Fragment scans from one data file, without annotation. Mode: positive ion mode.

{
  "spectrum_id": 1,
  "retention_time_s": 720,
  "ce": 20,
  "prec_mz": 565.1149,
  "msms": [[274.0394,9],[286.0396,9],[292.0498,14],[302.0337,19],[330.0290,65],[348.0404,14],[389.0819,100],[389.1112,5],[390.0506,41],[407.0922,50]]
}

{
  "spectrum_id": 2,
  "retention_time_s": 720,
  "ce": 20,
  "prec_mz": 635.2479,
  "msms": [[56.0872,3],[129.9331,3],[154.8847,3],[196.9746,3],[238.0429,3],[278.6909,3],[312.1685,3],[439.2122,4],[491.3987,3],[635.2494,100]]
}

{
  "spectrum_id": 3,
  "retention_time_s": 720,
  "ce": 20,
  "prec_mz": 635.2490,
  "msms": [[91.9031,5],[119.9304,5],[130.0650,5],[161.8531,5],[225.7676,5],[227.1211,5],[245.2400,5],[439.2129,6],[451.1894,5],[635.2496,100]]
}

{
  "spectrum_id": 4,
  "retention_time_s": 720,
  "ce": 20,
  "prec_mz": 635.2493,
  "msms": [[66.0922,4],[119.8443,4],[167.9215,4],[199.8358,4],[229.1215,4],[247.1953,3],[377.7229,4],[380.0759,5],[439.2107,4],[635.2498,100]]
}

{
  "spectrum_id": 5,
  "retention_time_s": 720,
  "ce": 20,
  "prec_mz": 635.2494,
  "msms": [[109.1281,2],[183.9255,2],[365.3161,2],[436.2433,2],[439.2108,3],[477.1779,2],[524.3531,2],[545.5868,2],[555.6313,2],[635.2503,100]]
}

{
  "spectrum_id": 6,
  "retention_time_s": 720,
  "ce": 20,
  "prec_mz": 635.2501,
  "msms": [[196.9034,1],[233.9085,1],[237.9430,1],[377.6587,1],[380.0827,1],[400.0115,1],[439.2107,3],[578.3758,1],[594.3815,1],[635.2501,100]]
}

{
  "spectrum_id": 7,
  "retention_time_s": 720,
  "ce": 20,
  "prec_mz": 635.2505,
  "msms": [[89.8629,1],[178.2253,2],[188.0833,1],[309.2606,1],[349.4177,1],[358.4096,2],[439.2094,2],[455.1190,2],[514.0587,1],[635.2495,100]]
}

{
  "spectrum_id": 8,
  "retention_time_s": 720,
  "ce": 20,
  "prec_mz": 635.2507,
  "msms": [[159.9915,4],[164.8656,3],[176.0707,5],[298.1112,4],[301.8053,3],[342.9876,4],[439.2124,6],[494.2275,4],[589.4646,4],[635.2506,100]]
}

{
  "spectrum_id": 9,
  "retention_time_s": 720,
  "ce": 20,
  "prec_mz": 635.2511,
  "msms": [[73.8811,4],[99.1314,5],[138.9309,4],[316.2131,5],[341.0115,4],[347.3359,4],[391.3293,5],[439.2088,4],[512.2978,5],[635.2501,100]]
}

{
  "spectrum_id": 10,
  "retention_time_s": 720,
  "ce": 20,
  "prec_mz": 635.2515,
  "msms": [[66.0721,6],[92.0522,6],[103.9516,6],[233.2243,6],[363.7420,6],[383.3548,6],[415.4843,6],[601.4760,7],[601.9927,6],[635.2510,100]]
}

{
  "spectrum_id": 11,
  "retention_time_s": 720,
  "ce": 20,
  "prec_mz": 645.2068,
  "msms": [[69.0269,4],[125.1346,4],[177.0550,5],[256.8300,4],[345.8990,4],[400.9496,4],[469.1735,100],[627.1964,5],[641.5686,4],[645.2045,25]]
}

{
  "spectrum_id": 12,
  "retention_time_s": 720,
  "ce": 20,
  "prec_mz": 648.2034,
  "msms": [[178.2263,4],[472.1721,100],[630.1931,6],[648.2051,34]]
}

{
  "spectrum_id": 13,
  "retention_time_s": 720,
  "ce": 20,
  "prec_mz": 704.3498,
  "msms": [[114.0664,100],[178.2245,4],[415.2543,5]]
}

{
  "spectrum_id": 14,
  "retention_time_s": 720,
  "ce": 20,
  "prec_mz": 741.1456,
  "msms": [[178.2250,15],[286.0391,10],[292.0494,10],[302.0339,26],[302.0515,9],[330.0288,64],[348.0395,15],[389.0809,100],[390.0503,84],[407.0917,51]]
}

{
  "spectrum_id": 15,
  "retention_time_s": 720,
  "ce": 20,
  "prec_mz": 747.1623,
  "msms": [[175.9398,3],[220.0351,100],[270.7618,4],[286.3497,6],[320.2951,6],[333.0019,5],[369.2869,6],[396.0671,49],[733.2742,6]]
}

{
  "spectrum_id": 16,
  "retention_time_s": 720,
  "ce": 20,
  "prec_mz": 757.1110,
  "msms": [[132.9232,6],[178.2287,12],[187.9250,5],[202.1448,6],[220.0347,6],[405.0258,6],[405.0540,100],[406.0220,16],[432.8639,5],[492.1966,5]]
}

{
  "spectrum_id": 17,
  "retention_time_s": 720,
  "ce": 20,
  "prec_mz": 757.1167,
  "msms": [[103.0156,5],[111.0663,5],[170.8202,5],[242.2692,5],[405.0533,100],[406.0215,11],[453.0367,5],[498.9679,6],[526.9662,5],[697.7191,5]]
}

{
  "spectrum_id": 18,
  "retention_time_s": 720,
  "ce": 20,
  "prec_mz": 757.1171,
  "msms": [[405.0535,100],[406.0219,10],[446.0788,3]]
}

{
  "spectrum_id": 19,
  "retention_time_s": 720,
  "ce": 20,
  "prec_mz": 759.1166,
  "msms": [[220.0336,3],[363.0639,23],[407.0537,100],[408.0222,7],[425.0645,3]]
}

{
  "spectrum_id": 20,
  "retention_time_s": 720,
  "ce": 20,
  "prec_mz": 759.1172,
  "msms": [[304.7034,5],[348.0030,5],[363.0640,27],[407.0535,100],[408.0233,10],[495.1075,5],[512.8052,5],[596.8340,5],[622.2155,5],[687.5588,5]]
}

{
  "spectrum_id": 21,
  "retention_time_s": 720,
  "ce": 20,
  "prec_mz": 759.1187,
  "msms": [[363.0643,25],[407.0544,100],[408.0252,8],[425.0655,5]]
}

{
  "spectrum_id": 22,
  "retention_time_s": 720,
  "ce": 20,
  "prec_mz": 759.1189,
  "msms": [[196.1334,3],[198.0528,4],[270.7972,3],[280.7793,3],[363.0641,30],[407.0541,100],[408.0241,7],[425.0632,5],[443.4056,3],[499.6032,3]]
}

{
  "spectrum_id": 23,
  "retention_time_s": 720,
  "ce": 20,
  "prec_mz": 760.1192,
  "msms": [[160.0446,7],[216.1532,7],[356.2252,7],[364.0662,8],[407.0559,20],[408.0536,100],[537.9442,8],[586.8605,7],[607.0548,7],[754.8059,7]]
}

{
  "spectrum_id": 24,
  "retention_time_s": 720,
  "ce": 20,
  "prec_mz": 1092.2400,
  "msms": [[198.0523,9],[219.2647,5],[330.0285,19],[348.0396,10],[352.2481,6],[389.0809,67],[390.0495,100],[407.0914,42],[408.0609,12],[1011.5878,5]]
}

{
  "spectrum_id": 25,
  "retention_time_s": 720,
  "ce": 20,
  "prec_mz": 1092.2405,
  "msms": [[178.2259,10],[198.0530,18],[286.0392,8],[302.0342,7],[330.0296,29],[348.0389,7],[389.0811,61],[390.0503,100],[407.0919,35],[543.9304,7]]
}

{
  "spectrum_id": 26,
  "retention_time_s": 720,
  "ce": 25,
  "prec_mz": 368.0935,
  "msms": [[58.0654,100],[192.0660,16],[192.1021,10],[210.9694,14],[233.9616,11],[251.9717,11],[265.0387,13],[283.0500,8],[344.9948,11],[368.0935,44]]
}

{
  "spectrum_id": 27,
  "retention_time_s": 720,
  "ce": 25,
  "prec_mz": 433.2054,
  "msms": [[71.0856,2],[119.1198,2],[130.0657,2],[238.0929,2],[239.0364,3],[257.0473,3],[275.0582,4],[312.1381,5],[327.0743,2],[433.2049,100]]
}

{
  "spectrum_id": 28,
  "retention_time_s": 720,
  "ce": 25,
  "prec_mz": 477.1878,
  "msms": [[177.0549,7],[178.2256,11],[182.0968,100],[274.0247,5],[283.1082,3],[301.0321,4],[301.0719,3],[301.1055,8],[301.1563,5],[315.0427,3]]
}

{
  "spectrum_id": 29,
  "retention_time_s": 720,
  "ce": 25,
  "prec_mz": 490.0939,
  "msms": [[70.0653,4],[114.0663,4],[178.2256,4],[216.9174,3],[274.0257,3],[314.1020,5],[314.1392,4],[397.3997,3],[410.1364,100],[490.0952,9]]
}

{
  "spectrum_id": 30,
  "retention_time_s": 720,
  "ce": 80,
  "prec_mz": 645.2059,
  "msms": [[72.9373,18],[90.9479,22],[116.9635,100],[132.9584,40],[134.9741,41],[160.9897,30],[176.9846,16],[179.0002,62],[205.0159,56],[249.0421,28]]
}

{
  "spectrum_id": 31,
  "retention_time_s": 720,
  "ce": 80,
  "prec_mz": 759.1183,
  "msms": [[57.9348,4],[130.0652,100],[191.9951,8],[205.0032,30],[206.0109,10],[219.9898,4]]
}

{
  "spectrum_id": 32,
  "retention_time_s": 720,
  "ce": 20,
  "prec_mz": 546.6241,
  "msms": [[130.0656,8],[176.0710,100],[178.2144,8],[195.0444,12],[204.0498,7],[283.0608,65],[371.0773,29],[372.0410,7],[390.0518,32],[408.0609,13]]
}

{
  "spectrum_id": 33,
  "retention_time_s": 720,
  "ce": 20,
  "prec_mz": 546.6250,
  "msms": [[130.0655,6],[176.0708,100],[177.0742,8],[195.0438,20],[283.0601,58],[328.0500,6],[330.0286,10],[371.0747,27],[390.0499,32],[408.0616,11]]
}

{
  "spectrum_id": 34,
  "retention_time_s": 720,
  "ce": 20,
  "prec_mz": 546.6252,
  "msms": [[130.0654,7],[176.0710,100],[177.0746,7],[195.0445,16],[283.0608,71],[330.0298,6],[371.0768,26],[389.0831,8],[390.0504,31],[408.0620,8]]
}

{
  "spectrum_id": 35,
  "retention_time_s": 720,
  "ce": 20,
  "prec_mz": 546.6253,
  "msms": [[130.0654,9],[176.0709,100],[177.0743,8],[195.0444,14],[283.0605,50],[370.1294,9],[371.0768,24],[390.0501,29],[407.0931,9],[408.0611,9]]
}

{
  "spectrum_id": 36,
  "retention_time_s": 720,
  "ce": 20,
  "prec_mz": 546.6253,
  "msms": [[130.0653,7],[176.0710,100],[177.0744,6],[195.0443,11],[204.0494,6],[283.0606,44],[371.0769,28],[372.0415,6],[390.0504,24],[408.0603,6]]
}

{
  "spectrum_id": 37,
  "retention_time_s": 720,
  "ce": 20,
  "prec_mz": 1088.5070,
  "msms": [[171.0765,9],[286.1400,100],[287.1418,7],[347.3797,6],[357.1772,6],[377.1288,6],[390.8762,6],[705.7928,6],[913.4070,6],[994.1124,6]]
}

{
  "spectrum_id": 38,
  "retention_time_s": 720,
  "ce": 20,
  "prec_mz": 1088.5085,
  "msms": [[116.0706,5],[171.0765,4],[198.0525,4],[286.1400,100],[287.1434,10],[312.2574,4],[357.1776,3],[414.1988,4],[554.8763,3],[982.8602,3]]
}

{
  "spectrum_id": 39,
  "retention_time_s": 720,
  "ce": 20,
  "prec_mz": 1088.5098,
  "msms": [[116.0707,9],[190.1233,6],[198.0528,11],[286.1398,100],[287.1436,9],[583.4420,6],[659.8655,6],[796.3129,6],[889.6296,6],[1074.7628,6]]
}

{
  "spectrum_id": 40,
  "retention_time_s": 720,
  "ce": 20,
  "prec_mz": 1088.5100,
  "msms": [[70.0652,3],[116.0705,5],[171.0762,4],[173.0915,3],[198.0525,3],[286.1398,100],[287.1430,8],[357.1772,3]]
}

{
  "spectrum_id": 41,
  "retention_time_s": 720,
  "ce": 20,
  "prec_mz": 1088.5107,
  "msms": [[54.0147,7],[116.0709,8],[178.2283,20],[191.0424,6],[286.1404,100],[287.1440,15],[357.1801,7],[409.1147,7],[413.6849,6],[708.4962,7]]
}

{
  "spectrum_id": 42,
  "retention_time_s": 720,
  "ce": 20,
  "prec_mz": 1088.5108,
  "msms": [[116.0707,5],[171.0763,3],[173.0922,4],[178.2260,9],[198.0526,8],[286.1400,100],[287.1436,8],[357.1774,4],[359.8406,3],[422.1947,3]]
}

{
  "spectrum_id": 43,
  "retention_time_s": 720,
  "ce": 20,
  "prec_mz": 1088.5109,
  "msms": [[70.0650,4],[116.0705,6],[171.0764,4],[173.0921,4],[286.1398,100],[287.1431,8],[357.1763,5],[547.8029,3],[591.1032,3],[895.2598,3]]
}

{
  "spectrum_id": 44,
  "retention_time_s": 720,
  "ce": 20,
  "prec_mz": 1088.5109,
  "msms": [[116.0706,12],[198.0532,5],[286.1401,100],[287.1431,6],[357.1782,5],[527.2435,4],[597.6235,4],[721.6167,4],[840.2682,5],[1041.1963,5]]
}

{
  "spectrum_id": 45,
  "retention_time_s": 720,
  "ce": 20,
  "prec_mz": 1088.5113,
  "msms": [[116.0706,6],[122.8381,4],[179.8189,3],[198.0527,9],[218.9449,3],[286.1400,100],[287.1434,7],[719.6954,4]]
}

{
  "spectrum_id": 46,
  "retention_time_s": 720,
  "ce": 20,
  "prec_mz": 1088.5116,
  "msms": [[116.0706,6],[171.0767,4],[198.0530,4],[226.1183,3],[286.1400,100],[287.1428,7],[357.1771,4],[527.2474,3]]
}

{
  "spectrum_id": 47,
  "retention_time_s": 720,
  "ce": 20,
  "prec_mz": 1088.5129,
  "msms": [[156.8587,6],[198.0524,10],[223.2224,5],[286.1397,100],[354.9479,6],[443.7385,6],[561.3096,6],[963.8358,6],[973.3003,5],[996.2247,5]]
}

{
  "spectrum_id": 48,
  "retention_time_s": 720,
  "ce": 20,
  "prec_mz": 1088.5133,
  "msms": [[116.0709,7],[286.1403,100],[287.1424,6],[324.3500,5],[357.1761,5],[452.3194,5],[459.0233,6],[697.2668,5],[876.6561,6],[1010.0137,5]]
}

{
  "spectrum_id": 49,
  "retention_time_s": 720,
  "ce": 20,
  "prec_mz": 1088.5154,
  "msms": [[53.9632,5],[140.8992,5],[171.0770,5],[286.1403,100],[287.1433,10],[510.5948,5],[529.3336,5],[794.9073,5],[795.8193,5],[934.8922,5]]
}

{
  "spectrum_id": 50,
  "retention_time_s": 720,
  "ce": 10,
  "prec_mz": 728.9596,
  "msms": [[197.0448,4],[229.1185,4],[256.0814,4],[274.0927,100],[275.0961,9],[292.1032,41],[344.1462,4],[631.9290,5],[632.2629,4],[728.9600,7]]
}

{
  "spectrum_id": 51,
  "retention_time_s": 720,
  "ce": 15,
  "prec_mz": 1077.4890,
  "msms": [[77.9137,3],[113.1085,3],[189.0873,100],[190.0910,3],[353.1451,4],[488.5218,3],[535.8830,3],[584.7516,3],[764.6860,3],[906.9966,3]]
}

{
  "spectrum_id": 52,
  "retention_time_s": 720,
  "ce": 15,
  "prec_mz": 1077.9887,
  "msms": [[189.0874,100],[190.0910,5]]
}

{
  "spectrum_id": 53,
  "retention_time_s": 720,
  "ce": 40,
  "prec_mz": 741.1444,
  "msms": [[130.0650,20],[206.0492,10],[214.0184,10],[232.0280,54],[250.0386,100],[268.0496,38],[274.0387,17],[292.0493,20],[302.0331,26],[389.0800,20]]
}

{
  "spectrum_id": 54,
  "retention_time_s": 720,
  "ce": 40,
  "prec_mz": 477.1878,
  "msms": [[127.0397,4],[163.8651,3],[167.0734,12],[177.0548,5],[182.0967,100],[259.0862,7],[283.1083,3],[301.0702,3],[301.1055,8],[399.0125,3]]
}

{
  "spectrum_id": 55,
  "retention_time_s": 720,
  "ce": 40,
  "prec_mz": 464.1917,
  "msms": [[130.0651,8],[181.0650,4],[199.0754,100],[213.0236,4],[288.1234,8]]
}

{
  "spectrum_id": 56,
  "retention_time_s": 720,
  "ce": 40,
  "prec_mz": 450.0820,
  "msms": [[130.0651,14],[162.9915,20],[205.0130,72],[223.0238,17],[233.0077,14],[250.0384,24],[268.0490,100],[274.0382,17],[292.0486,32],[302.0329,25]]
}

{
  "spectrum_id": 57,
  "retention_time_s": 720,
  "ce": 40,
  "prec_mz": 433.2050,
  "msms": [[149.0235,3],[178.2278,5],[206.1639,3],[221.0257,3],[229.0745,7],[239.0364,8],[312.1380,8],[354.1886,3],[373.2201,4],[433.2050,100]]
}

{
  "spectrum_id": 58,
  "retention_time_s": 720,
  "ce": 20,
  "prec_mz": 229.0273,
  "msms": [[130.0654,9],[149.0964,4],[158.9882,4],[201.0099,5],[206.0114,100],[229.0276,9]]
}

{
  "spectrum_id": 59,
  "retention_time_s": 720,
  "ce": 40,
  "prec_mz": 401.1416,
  "msms": [[130.0648,5],[225.1095,100],[243.0540,4]]
}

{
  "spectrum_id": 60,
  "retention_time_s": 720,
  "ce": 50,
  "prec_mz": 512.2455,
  "msms": [[114.0664,100],[130.0652,4]]
}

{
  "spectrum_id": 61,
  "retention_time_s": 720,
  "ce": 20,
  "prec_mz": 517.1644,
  "msms": [[296.0741,16],[341.1317,10],[472.1064,66],[517.1645,100]]
}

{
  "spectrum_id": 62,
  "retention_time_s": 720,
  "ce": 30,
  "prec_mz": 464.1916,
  "msms": [[130.0650,4],[199.0754,100],[213.0232,5],[288.1231,7]]
}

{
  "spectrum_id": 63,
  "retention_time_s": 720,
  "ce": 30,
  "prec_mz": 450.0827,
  "msms": [[187.0025,59],[205.0132,36],[214.9979,30],[233.0083,57],[250.0384,59],[274.0383,80],[292.0479,40],[293.0094,28],[302.0337,100],[330.0282,59]]
}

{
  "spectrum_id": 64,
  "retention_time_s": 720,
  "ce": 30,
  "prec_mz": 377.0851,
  "msms": [[136.0482,3],[178.2269,6],[199.0217,3],[201.0526,100],[201.1024,4],[241.0744,7],[243.0880,10],[259.0858,5]]
}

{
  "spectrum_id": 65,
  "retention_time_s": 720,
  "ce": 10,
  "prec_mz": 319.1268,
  "msms": [[193.0200,1],[319.1266,100]]
}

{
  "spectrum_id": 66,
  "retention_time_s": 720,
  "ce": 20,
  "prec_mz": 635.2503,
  "msms": [[439.2123,3],[477.1818,1],[635.2503,100]]
}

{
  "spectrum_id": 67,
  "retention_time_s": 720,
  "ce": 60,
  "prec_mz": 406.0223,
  "msms": [[130.0652,100],[132.0808,4],[132.9583,6],[144.9584,6],[188.0158,5],[201.9951,18],[204.0107,10],[220.0056,6],[244.0055,7],[256.0054,4]]
}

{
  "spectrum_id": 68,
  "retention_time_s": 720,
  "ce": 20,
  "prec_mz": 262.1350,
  "msms": [[262.1346,100]]
}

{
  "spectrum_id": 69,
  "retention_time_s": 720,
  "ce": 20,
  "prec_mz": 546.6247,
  "msms": [[130.0653,7],[176.0709,100],[177.0743,6],[195.0443,16],[283.0605,61],[330.0288,8],[371.0766,27],[389.0814,6],[390.0501,31],[408.0609,6]]
}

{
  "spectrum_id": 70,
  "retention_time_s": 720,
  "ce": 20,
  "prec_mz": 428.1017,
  "msms": [[183.0331,82],[201.0436,44],[209.0487,60],[227.0593,26],[253.0385,65],[271.0492,100],[276.0546,17],[289.0598,18],[340.0860,22],[428.1018,44]]
}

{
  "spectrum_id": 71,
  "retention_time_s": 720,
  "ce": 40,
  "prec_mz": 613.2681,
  "msms": [[437.2356,100]]
}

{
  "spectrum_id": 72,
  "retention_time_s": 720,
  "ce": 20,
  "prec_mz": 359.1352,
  "msms": [[120.0444,1],[153.0786,13],[165.0660,7],[183.0653,3],[183.0994,28],[199.0214,1],[256.0970,2],[284.1033,4],[343.9978,5],[359.1352,100]]
}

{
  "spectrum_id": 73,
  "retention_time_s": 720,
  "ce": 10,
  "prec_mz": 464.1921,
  "msms": [[90.0916,15],[199.0756,100],[375.1079,21],[464.1914,25]]
}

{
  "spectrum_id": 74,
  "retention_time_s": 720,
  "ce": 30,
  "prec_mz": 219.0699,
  "msms": [[126.0437,13],[139.0515,42],[146.0411,62],[155.0465,7],[159.0489,29],[161.0646,62],[168.0542,74],[177.0434,6],[181.0620,16],[190.0673,100]]
}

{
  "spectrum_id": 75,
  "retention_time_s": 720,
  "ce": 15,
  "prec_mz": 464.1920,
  "msms": [[90.0916,7],[199.0756,100],[375.1076,5]]
}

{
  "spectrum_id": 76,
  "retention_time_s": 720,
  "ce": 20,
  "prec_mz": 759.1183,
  "msms": [[206.0112,3],[363.0642,28],[407.0541,100],[408.0229,9],[425.0649,5]]
}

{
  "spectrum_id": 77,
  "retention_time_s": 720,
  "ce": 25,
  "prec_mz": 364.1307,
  "msms": [[344.1246,1],[346.1199,4],[364.1305,100]]
}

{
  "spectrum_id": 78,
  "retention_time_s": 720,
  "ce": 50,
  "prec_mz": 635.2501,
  "msms": [[151.0340,27],[195.0603,41],[239.0865,88],[243.1202,28],[265.1021,38],[283.1128,40],[287.1464,37],[309.1284,26],[371.1652,19],[437.2357,100]]
}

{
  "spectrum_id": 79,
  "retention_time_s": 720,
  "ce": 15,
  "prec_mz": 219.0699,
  "msms": [[146.0412,6],[159.0489,7],[161.0645,2],[168.0542,26],[181.0620,17],[190.0673,62],[196.0675,2],[219.0699,100]]
}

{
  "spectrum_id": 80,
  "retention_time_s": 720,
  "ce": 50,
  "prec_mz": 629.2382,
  "msms": [[145.0169,8],[163.0275,31],[189.0432,38],[207.0537,42],[233.0694,100],[251.0800,25],[259.0851,11],[277.0956,43],[321.1219,13],[365.1480,10]]
}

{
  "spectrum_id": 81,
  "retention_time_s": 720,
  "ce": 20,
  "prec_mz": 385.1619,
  "msms": [[209.0789,17],[209.1288,100],[251.0229,3],[297.0285,4],[343.9766,5],[361.9869,4],[385.1627,17]]
}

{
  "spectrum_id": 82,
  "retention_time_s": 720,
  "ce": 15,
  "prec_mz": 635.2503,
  "msms": [[415.2540,1],[416.2574,1],[439.2117,4],[459.2187,1],[477.1812,3],[635.2504,100]]
}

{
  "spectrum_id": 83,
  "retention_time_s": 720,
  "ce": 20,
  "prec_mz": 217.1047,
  "msms": [[217.1049,100]]
}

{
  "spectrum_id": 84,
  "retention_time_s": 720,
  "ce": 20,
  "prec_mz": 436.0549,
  "msms": [[250.0390,9],[260.0234,100],[274.0390,9],[278.0341,19],[278.0561,11],[292.0498,16],[302.0342,25],[310.0392,8],[328.0499,17],[330.0291,37]]
}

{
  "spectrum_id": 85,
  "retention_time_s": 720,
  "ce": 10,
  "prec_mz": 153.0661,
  "msms": [[111.9686,2],[121.0287,1],[135.0808,1],[153.0661,100]]
}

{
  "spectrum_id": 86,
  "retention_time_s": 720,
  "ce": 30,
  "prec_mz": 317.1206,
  "msms": [[85.0277,10],[141.0880,100],[162.9995,7],[199.0207,18],[234.0203,17],[248.9004,7],[255.0899,10],[299.0800,7],[315.0372,8],[317.1206,19]]
}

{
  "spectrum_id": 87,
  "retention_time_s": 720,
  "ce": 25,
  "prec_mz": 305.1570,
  "msms": [[170.9960,1],[182.1172,1],[218.0709,2],[226.0447,1],[243.0519,2],[260.0593,2],[261.0627,6],[276.9881,1],[279.0734,1],[305.1569,100]]
}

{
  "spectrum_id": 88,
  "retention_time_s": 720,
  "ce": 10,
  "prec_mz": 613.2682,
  "msms": [[437.2357,5],[613.2678,100]]
}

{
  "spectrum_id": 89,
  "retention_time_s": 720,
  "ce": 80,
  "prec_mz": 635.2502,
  "msms": [[62.9819,74],[104.9925,53],[107.0081,94],[116.9664,55],[119.0081,42],[131.0081,78],[149.0186,56],[151.0343,100],[193.0448,35],[195.0604,44]]
}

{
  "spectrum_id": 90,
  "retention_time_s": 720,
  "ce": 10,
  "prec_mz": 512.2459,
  "msms": [[114.0665,100],[512.2453,42]]
}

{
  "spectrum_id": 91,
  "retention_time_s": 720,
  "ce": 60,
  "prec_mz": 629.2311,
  "msms": [[56.9650,13],[100.9912,12],[119.0017,26],[145.0174,30],[163.0279,92],[189.0435,74],[207.0541,71],[233.0697,100],[251.0804,20],[277.0960,28]]
}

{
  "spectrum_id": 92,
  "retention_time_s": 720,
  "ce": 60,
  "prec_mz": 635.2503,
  "msms": [[131.0081,40],[151.0343,87],[193.0448,30],[195.0605,86],[239.0867,100],[243.1204,49],[265.1024,38],[283.1129,39],[287.1465,61],[437.2356,94]]
}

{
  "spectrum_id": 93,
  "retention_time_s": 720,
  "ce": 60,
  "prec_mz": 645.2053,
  "msms": [[116.9635,30],[160.9896,29],[179.0003,59],[203.0003,11],[205.0159,100],[222.0182,11],[249.0420,91],[293.0683,57],[337.0943,31],[381.1209,15]]
}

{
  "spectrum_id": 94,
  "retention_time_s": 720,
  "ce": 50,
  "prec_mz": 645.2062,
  "msms": [[160.9895,16],[179.0002,34],[205.0159,88],[249.0421,100],[275.0575,19],[293.0683,77],[337.0945,69],[381.1207,75],[425.1468,44],[469.1727,17]]
}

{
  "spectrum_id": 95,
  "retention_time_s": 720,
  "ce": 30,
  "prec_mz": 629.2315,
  "msms": [[233.0700,4],[277.0958,6],[409.1745,8],[453.2058,100],[611.2218,4],[629.2334,14]]
}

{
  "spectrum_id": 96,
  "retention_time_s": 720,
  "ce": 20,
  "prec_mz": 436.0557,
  "msms": [[207.1018,20],[260.0235,56],[268.0495,14],[278.0341,100],[278.0561,18],[292.0498,29],[302.0342,31],[328.0497,20],[330.0292,23],[348.0398,31]]
}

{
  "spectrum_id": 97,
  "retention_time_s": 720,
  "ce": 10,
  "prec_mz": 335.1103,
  "msms": [[149.0228,1],[245.0631,3],[252.0175,1],[275.0230,2],[294.0398,13],[294.9772,7],[295.0255,2],[312.0502,3],[312.9873,2],[335.1098,100]]
}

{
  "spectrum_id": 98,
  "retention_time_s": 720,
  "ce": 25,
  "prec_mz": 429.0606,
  "msms": [[231.0527,19],[234.0061,55],[252.0168,100],[253.1042,24],[253.1400,22],[270.0274,72],[309.0387,42],[354.0280,30],[372.0385,89],[429.0601,28]]
}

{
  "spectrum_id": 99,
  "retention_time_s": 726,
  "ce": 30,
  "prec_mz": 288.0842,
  "msms": [[85.0272,30],[124.0358,19],[158.0017,100],[159.0408,21],[175.9072,24],[193.9179,29],[213.0541,52],[237.9080,77],[255.9187,37],[288.0842,99]]
}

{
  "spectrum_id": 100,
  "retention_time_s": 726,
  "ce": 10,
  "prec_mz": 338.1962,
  "msms": [[296.9926,6],[297.0421,2],[297.0640,3],[297.8749,3],[315.0034,3],[315.0519,1],[315.0745,1],[315.8854,9],[316.0136,2],[338.1961,100]]
}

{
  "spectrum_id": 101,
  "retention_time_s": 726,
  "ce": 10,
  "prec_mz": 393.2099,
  "msms": [[131.8953,1],[181.1041,1],[196.8895,1],[201.1121,1],[217.0845,1],[217.0967,2],[338.0339,1],[361.0977,1],[366.0305,1],[393.2096,100]]
}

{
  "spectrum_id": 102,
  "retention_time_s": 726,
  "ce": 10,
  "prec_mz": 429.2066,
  "msms": [[166.0256,4],[220.8217,3],[249.9120,3],[253.1061,4],[318.8841,3],[348.3228,4],[363.2661,3],[377.3314,3],[388.0089,4],[429.2072,100]]
}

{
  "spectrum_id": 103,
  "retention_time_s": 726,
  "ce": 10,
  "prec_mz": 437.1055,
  "msms": [[261.0733,8],[437.1056,100]]
}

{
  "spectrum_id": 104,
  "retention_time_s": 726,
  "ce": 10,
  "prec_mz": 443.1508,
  "msms": [[136.0647,2],[178.2248,2],[267.0667,2],[267.0855,3],[267.1222,2],[267.9665,5],[383.1018,2],[401.8919,2],[408.0237,2],[443.1514,100]]
}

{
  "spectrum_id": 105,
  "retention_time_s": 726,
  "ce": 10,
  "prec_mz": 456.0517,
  "msms": [[114.0868,3],[116.0238,3],[281.0355,5],[294.6944,4],[340.0400,5],[342.7589,4],[345.8508,4],[363.1445,4],[456.0518,100]]
}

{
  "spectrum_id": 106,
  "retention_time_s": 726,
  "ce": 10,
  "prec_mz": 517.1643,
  "msms": [[71.9239,2],[185.1467,2],[200.0940,2],[302.7874,2],[316.8128,2],[323.0951,2],[341.0842,2],[423.0045,2],[425.8593,2],[517.1646,100]]
}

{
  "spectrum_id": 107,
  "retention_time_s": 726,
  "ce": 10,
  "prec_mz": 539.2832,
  "msms": [[59.0301,4],[210.9397,4],[263.1502,13],[319.2945,4],[376.2341,9],[422.9103,5],[474.1420,4],[495.2925,100],[537.2984,4],[539.2828,84]]
}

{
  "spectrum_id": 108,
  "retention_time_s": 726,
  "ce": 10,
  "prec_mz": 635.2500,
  "msms": [[125.1555,3],[179.0170,3],[243.1004,3],[254.0696,3],[340.1932,3],[407.0628,3],[486.3670,3],[559.2272,3],[601.0012,3],[635.2493,100]]
}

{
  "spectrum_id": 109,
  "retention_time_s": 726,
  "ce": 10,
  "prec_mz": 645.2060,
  "msms": [[54.0202,2],[99.0222,2],[234.2495,2],[295.2642,2],[321.9476,2],[436.0188,2],[445.7321,2],[469.1711,7],[495.4464,2],[645.2049,100]]
}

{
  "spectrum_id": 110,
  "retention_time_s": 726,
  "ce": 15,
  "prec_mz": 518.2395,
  "msms": [[342.2069,100],[518.2396,75]]
}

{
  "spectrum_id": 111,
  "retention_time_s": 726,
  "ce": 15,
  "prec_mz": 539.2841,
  "msms": [[100.8497,5],[143.9823,6],[178.2281,9],[220.1079,12],[263.1505,36],[364.2129,5],[376.2345,26],[477.2802,7],[495.2925,100],[539.2820,15]]
}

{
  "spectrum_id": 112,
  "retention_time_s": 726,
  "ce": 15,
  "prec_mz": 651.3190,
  "msms": [[415.2540,100]]
}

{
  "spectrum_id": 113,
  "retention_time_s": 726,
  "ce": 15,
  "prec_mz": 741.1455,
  "msms": [[198.0524,8],[302.0327,7],[328.0493,6],[330.0287,17],[389.0805,47],[390.0498,100],[390.0795,7],[407.0918,19],[408.0614,9],[714.3558,6]]
}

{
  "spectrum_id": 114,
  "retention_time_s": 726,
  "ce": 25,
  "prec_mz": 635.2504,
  "msms": [[89.9997,4],[161.1093,4],[180.0127,4],[193.7977,4],[197.1301,4],[340.9231,5],[422.6880,5],[457.5197,4],[503.1529,5],[635.2498,100]]
}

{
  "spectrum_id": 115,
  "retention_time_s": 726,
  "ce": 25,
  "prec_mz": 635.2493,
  "msms": [[56.0870,2],[61.0860,3],[130.0647,3],[178.2285,4],[217.8682,3],[439.2104,4],[477.1803,3],[555.0798,3],[575.1307,3],[635.2491,100]]
}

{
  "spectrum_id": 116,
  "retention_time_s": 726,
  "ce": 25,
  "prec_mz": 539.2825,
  "msms": [[220.1081,86],[235.1555,58],[263.1503,100],[335.2803,5],[359.3397,5],[376.2339,35],[468.3991,5],[477.2811,6],[478.1087,6],[495.2928,16]]
}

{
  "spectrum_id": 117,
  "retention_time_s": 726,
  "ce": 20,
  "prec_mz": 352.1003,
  "msms": [[120.0110,4],[175.0729,4],[176.0679,100],[177.0543,5],[177.0716,5],[199.0209,6],[232.0639,4],[352.0999,6]]
}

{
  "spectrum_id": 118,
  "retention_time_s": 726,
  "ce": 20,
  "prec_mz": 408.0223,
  "msms": [[178.2268,21],[206.0113,52],[232.9577,14],[234.0060,13],[292.0113,56],[292.1025,100],[304.0114,27],[332.0064,16],[380.1198,16],[388.1547,16]]
}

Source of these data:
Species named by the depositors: Homo sapiens
Dataset: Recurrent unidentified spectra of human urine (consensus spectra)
